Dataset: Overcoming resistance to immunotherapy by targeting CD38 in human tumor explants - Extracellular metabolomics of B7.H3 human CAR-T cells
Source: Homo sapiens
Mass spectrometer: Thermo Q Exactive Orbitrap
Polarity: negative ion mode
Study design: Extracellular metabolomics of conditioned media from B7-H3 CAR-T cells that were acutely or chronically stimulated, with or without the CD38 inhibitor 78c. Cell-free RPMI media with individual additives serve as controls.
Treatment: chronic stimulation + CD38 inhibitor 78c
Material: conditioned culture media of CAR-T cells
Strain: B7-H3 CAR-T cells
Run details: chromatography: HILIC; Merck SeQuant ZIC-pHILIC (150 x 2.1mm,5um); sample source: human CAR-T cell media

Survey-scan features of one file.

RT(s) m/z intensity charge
769 159.114 7.0e5 -
769 174.947 5.0e5 -
769 286.912 4.2e5 -
769 252.924 2.7e5 -
771 259.045 5.4e5 1
771 281.052 2.6e5 -
775 147.030 1.8e6 1
775 427.053 5.8e5 1
777 96.969 2.5e6 -
781 113.024 1.3e6 -
781 261.025 9.9e5 -
781 397.043 3.3e5 1
781 298.913 3.1e5 -
781 238.967 3.0e5 -
784 379.032 2.9e5 1
786 115.999 2.7e5 -
787 125.024 7.2e5 -
791 381.031 5.9e5 1
793 113.024 1.2e6 -
793 233.030 3.0e5 -
797 162.960 3.0e5 -
798 240.053 4.9e5 -
799 95.980 8.8e5 -
799 485.198 3.7e5 1
799 276.931 3.5e5 -
800 258.920 7.0e5 -
800 231.014 5.6e5 -
800 323.146 4.9e5 1
801 242.961 2.7e5 -
803 159.030 4.6e5 -
803 321.046 2.9e5 -
806 113.024 1.1e6 -
806 204.999 2.9e5 -
808 161.009 3.9e5 -
810 325.161 2.9e5 -
812 347.025 2.8e6 1
812 313.185 1.9e6 1
812 185.090 8.4e5 -
812 265.056 4.8e5 -
812 320.062 4.2e5 1
812 291.055 2.6e5 -
813 153.112 2.6e6 -
813 96.969 1.7e6 -
813 142.998 1.3e6 1
813 100.985 8.4e5 -
813 124.988 5.3e5 -
813 140.983 3.9e5 -
820 117.019 3.6e5 -
821 217.035 4.5e5 1
821 233.030 3.2e5 -
821 94.993 2.8e5 -
822 232.924 1.2e6 -
822 194.905 1.2e6 -
822 113.024 1.2e6 -
822 126.056 9.0e5 -
822 95.980 8.9e5 -
822 272.883 2.7e5 -
823 127.003 2.1e6 1
823 115.003 5.0e5 -
823 145.014 4.5e5 -
826 341.192 5.8e5 1
826 116.928 5.0e5 -
827 154.947 2.0e6 -
828 235.078 5.0e5 -
829 391.179 6.2e5 1
829 293.063 3.8e5 -
829 94.993 2.9e5 -
832 95.980 8.9e5 -
835 717.423 9.8e5 -
835 173.093 6.6e5 -
835 619.306 4.4e5 1
836 383.192 3.0e5 -
837 385.172 5.0e5 -
839 173.095 1.9e6 -
839 173.110 1.3e6 -
839 130.087 1.2e6 -
839 173.165 5.0e5 -
840 869.554 1.0e6 1
840 173.116 4.3e5 -
840 271.081 3.6e5 -
840 173.090 3.4e5 -
841 211.060 4.8e5 -
841 445.192 3.1e5 -
842 114.056 8.4e5 -
842 138.093 5.4e5 -
842 891.535 5.0e5 -
842 132.079 4.8e5 -
842 251.094 4.6e5 -
842 112.088 3.8e5 -
843 183.112 2.9e6 -
843 178.059 1.3e6 -
843 557.305 4.5e5 1
843 718.426 3.7e5 -
843 196.089 2.9e5 -
844 209.081 3.4e5 -
845 173.114 1.0e6 -
845 131.078 4.6e5 -
847 173.119 3.5e5 -
848 169.098 5.1e5 -
848 173.129 2.7e5 -
849 113.024 1.2e6 -
849 531.335 4.6e5 -
851 739.405 3.3e5 1
852 154.062 8.3e5 1
852 543.310 7.7e5 -
852 565.292 7.7e5 1
855 96.977 6.6e5 -
856 76.970 1.2e6 -
856 95.980 8.9e5 -
856 391.179 5.6e5 1
857 155.947 3.3e5 -
857 94.993 3.1e5 -
858 173.957 1.0e6 -
859 174.954 6.7e5 -
860 232.924 1.9e6 -
860 293.063 3.1e5 -
860 233.924 3.1e5 1
863 313.930 3.3e5 -
864 235.078 5.8e5 1
864 235.953 3.0e5 -
865 96.977 5.9e5 -
865 259.009 2.6e5 -
866 232.976 4.4e5 -
866 286.911 3.0e5 -
867 187.120 1.2e6 1
867 210.931 3.0e5 -
869 208.934 7.4e5 -
871 347.025 1.7e6 1
872 116.983 3.9e5 -
873 272.992 4.4e5 -
875 198.954 9.3e5 -
875 310.902 4.6e5 -
875 292.891 4.5e5 -
875 94.993 3.6e5 -
877 333.046 3.6e5 -
880 128.035 2.6e6 -
880 175.024 2.3e6 -
880 145.062 2.3e6 -
880 146.046 1.9e6 -
880 239.016 1.4e6 -
880 133.014 1.1e6 -
880 165.040 9.8e5 -
880 174.947 9.0e5 -
880 288.949 8.9e5 -
880 210.972 8.6e5 -
880 294.993 7.9e5 -
880 132.030 7.7e5 -
880 164.056 6.9e5 -
880 111.009 5.3e5 -
880 105.019 4.6e5 -
880 131.046 4.4e5 -
880 380.052 4.3e5 -
880 372.971 4.1e5 1
880 335.157 4.1e5 -
880 115.003 3.8e5 -
880 196.895 3.2e5 -
883 195.905 2.9e6 -
883 192.911 9.7e5 -
884 116.928 2.3e6 -
884 273.882 1.4e6 1
884 435.045 1.1e6 1
886 350.860 1.3e6 1
886 196.903 7.7e5 -
886 88.988 4.1e5 -
886 96.960 3.5e5 -
887 274.880 6.1e5 -
887 270.888 3.6e5 -
890 117.928 2.7e5 -
893 149.009 6.8e5 -
899 113.024 8.3e5 -
899 95.980 8.2e5 -
900 258.920 8.1e5 -
900 276.931 4.3e5 -
902 114.933 1.0e6 -
912 299.062 2.8e5 -
915 145.098 8.6e5 -
919 96.970 1.2e6 -
919 244.534 8.7e5 2
920 490.077 5.5e5 1
920 184.000 4.5e5 -
923 336.898 7.2e5 -
925 252.924 3.6e5 -
925 260.873 3.4e5 -
928 238.891 1.4e6 -
928 94.993 4.4e5 -
929 406.902 1.1e6 -
931 474.842 3.1e5 1
931 396.865 2.7e5 1
938 298.913 4.5e5 -
938 137.940 2.6e5 -
939 95.980 7.3e5 -
939 484.879 5.1e5 -
942 407.902 2.6e5 -
947 94.993 4.3e5 -
949 328.925 5.6e5 -
960 135.945 6.1e5 -
963 94.993 4.6e5 -
971 170.997 3.4e5 -
979 411.089 2.6e5 -
980 135.945 6.0e5 -
982 130.087 7.6e5 -
985 250.947 3.9e5 -
990 270.007 5.6e5 1
993 128.035 1.7e6 -
993 96.970 9.9e5 -
993 135.945 4.9e5 -
994 95.980 7.7e5 -
1002 320.895 3.3e5 -
1005 94.993 5.4e5 -
1010 94.993 5.2e5 -
1012 96.969 8.3e5 -
1018 89.024 2.8e6 -
1031 313.931 2.8e5 -
1033 172.970 3.9e5 -
1038 310.877 3.1e5 -
1039 94.993 5.9e5 -
1039 350.870 3.1e5 -
1042 89.024 2.7e6 -
1046 130.087 7.9e5 -
1046 200.957 3.8e5 -
1048 101.024 1.8e6 -
1049 182.923 3.6e5 -
1049 117.036 2.6e5 -
1050 100.989 3.8e5 -
1051 89.024 2.8e6 -
1051 372.893 3.8e5 -
1051 458.825 3.7e5 -
1052 162.952 1.6e6 -
1053 180.926 1.1e6 -
1053 416.841 3.3e5 -
1054 246.897 7.3e5 -
1054 220.918 4.7e5 -
1054 81.015 2.8e5 -
1056 286.890 1.1e6 -
1056 408.854 4.5e5 -
1056 417.860 3.9e5 -
1056 163.994 3.8e5 -
1056 120.972 3.7e5 -
1057 228.919 1.6e6 -
1057 378.886 1.4e6 -
1057 384.875 1.1e6 -
1057 803.743 6.6e5 -
1057 162.950 6.5e5 -
1057 162.972 4.6e5 -
1057 229.025 4.3e5 -
1058 420.864 1.2e6 -
1058 697.440 9.8e5 -
1058 966.348 8.4e5 -
1058 527.829 8.2e5 -
1058 188.930 5.7e5 -
1059 898.708 2.1e6 -
1059 944.358 1.5e6 -
1059 362.890 1.5e6 -
1059 833.744 9.4e5 -
1059 720.266 9.0e5 2
1059 482.870 7.7e5 -
1059 228.968 3.7e5 -
1060 789.740 2.9e6 -
1060 162.967 2.1e6 -
1060 684.110 1.8e6 -
1060 817.400 1.8e6 -
1060 204.970 1.7e6 -
1060 732.760 1.6e6 -
1060 780.761 1.2e6 -
1060 334.912 1.2e6 -
1060 392.854 1.0e6 -
1060 769.773 9.8e5 -
1060 268.939 9.3e5 -
1060 646.789 8.3e5 -
1060 929.375 6.5e5 -
1060 373.884 6.3e5 -
1060 795.415 6.1e5 -
1060 82.973 5.1e5 -
1060 162.982 4.8e5 -
1060 84.990 4.4e5 -
1061 767.751 2.3e6 3
1061 719.096 2.3e6 -
1061 803.405 1.5e6 -
1061 343.896 1.3e6 -
1061 100.001 1.1e6 -
1061 352.862 1.0e6 -
1061 761.257 9.1e5 -
1061 237.932 8.6e5 -
1061 367.894 6.7e5 -
1061 507.333 5.2e5 -
1062 692.784 2.1e6 -
1062 895.705 2.0e6 -
1062 271.937 1.9e6 -
1062 825.395 1.6e6 -
1062 648.118 1.6e6 -
1062 873.714 1.6e6 3
1062 838.728 1.4e6 -
1062 270.942 1.4e6 -
1062 909.035 1.2e6 3
1062 354.892 1.1e6 -
1062 76.200 1.0e6 -
1062 70.313 9.9e5 -
1062 811.737 9.0e5 -
1062 940.693 8.0e5 -
1062 85.751 6.2e5 -
1062 331.893 5.7e5 -
1062 185.975 5.0e5 -
1062 99.748 3.5e5 -
1064 134.973 2.4e6 -
1064 277.924 2.1e6 -
1064 979.345 1.9e6 -
1064 91.639 1.7e6 -
1064 91.637 1.5e6 -
1064 984.175 1.4e6 -
1064 79.865 1.3e6 -
1064 82.974 1.1e6 -
1064 349.389 1.1e6 -
1064 377.901 1.1e6 -
1064 103.413 9.7e5 -
1064 904.200 9.6e5 -
1064 82.087 9.2e5 -
1064 103.411 8.7e5 -
1064 102.990 8.4e5 -
1064 124.971 8.3e5 -
1064 70.311 7.3e5 -
1064 817.734 6.4e5 -
1064 87.972 5.9e5 -
1064 87.974 5.2e5 -
1064 93.861 5.2e5 -
1064 97.526 4.2e5 -
1064 360.892 4.2e5 -
1064 97.525 3.8e5 -
1065 580.312 2.8e6 2
1065 966.013 2.6e6 -
1065 813.736 2.3e6 -
1065 270.928 2.2e6 -
1065 931.192 2.2e6 2
1065 754.420 2.2e6 -
1065 860.384 2.1e6 3
1065 838.394 1.9e6 -
1065 190.954 1.9e6 -
1065 790.075 1.8e6 -
1065 590.813 1.6e6 -
1065 661.449 1.6e6 -
1065 855.728 1.5e6 -
1065 311.929 1.4e6 -
1065 310.934 1.3e6 -
1065 79.864 1.3e6 -
1065 73.978 1.2e6 -
1065 183.983 1.2e6 -
1065 931.024 1.2e6 -
1065 667.283 1.2e6 -
1065 919.700 1.1e6 -
1065 73.977 1.1e6 -
1065 402.883 1.1e6 -
1065 161.976 1.1e6 -
1065 830.737 1.0e6 -
1065 76.198 9.5e5 -
1065 82.085 7.5e5 -
1065 254.928 6.6e5 -
1065 245.958 5.7e5 -
1065 242.945 5.1e5 -
1065 208.954 4.7e5 -
1066 749.764 2.4e6 -
1066 803.071 2.2e6 -
1066 156.955 2.2e6 -
1066 400.895 1.9e6 -
1066 732.427 1.9e6 -
1066 782.078 1.3e6 -
1066 376.906 1.2e6 -
1066 739.429 1.2e6 -
1066 167.960 9.3e5 -
1066 727.781 8.9e5 -
1066 417.861 8.3e5 -
1066 468.855 8.0e5 -
1066 586.817 7.6e5 -
1066 83.725 4.6e5 -
1067 878.211 2.3e6 2
1067 683.776 1.9e6 -
1067 932.695 1.7e6 -
1067 951.191 1.5e6 -
1067 655.289 1.2e6 -
1067 705.772 9.2e5 -
1067 880.715 9.0e5 -
1067 294.918 8.3e5 -
1067 82.974 7.9e5 -
1067 402.371 7.9e5 -
1067 165.973 7.8e5 -
1067 547.324 7.0e5 -
1067 168.961 4.7e5 -
1067 93.859 4.6e5 -
1067 91.740 4.2e5 -
1068 335.397 1.9e6 -
1068 334.875 1.8e6 -
1068 205.965 1.6e6 -
1068 228.940 1.5e6 -
1068 896.039 1.3e6 -
1068 917.701 1.1e6 -
1068 653.794 9.5e5 -
1068 207.953 9.0e5 -
1068 708.274 8.9e5 -
1068 845.395 8.2e5 -
1068 939.700 7.8e5 -
1068 376.887 7.5e5 -
1068 434.855 6.7e5 -
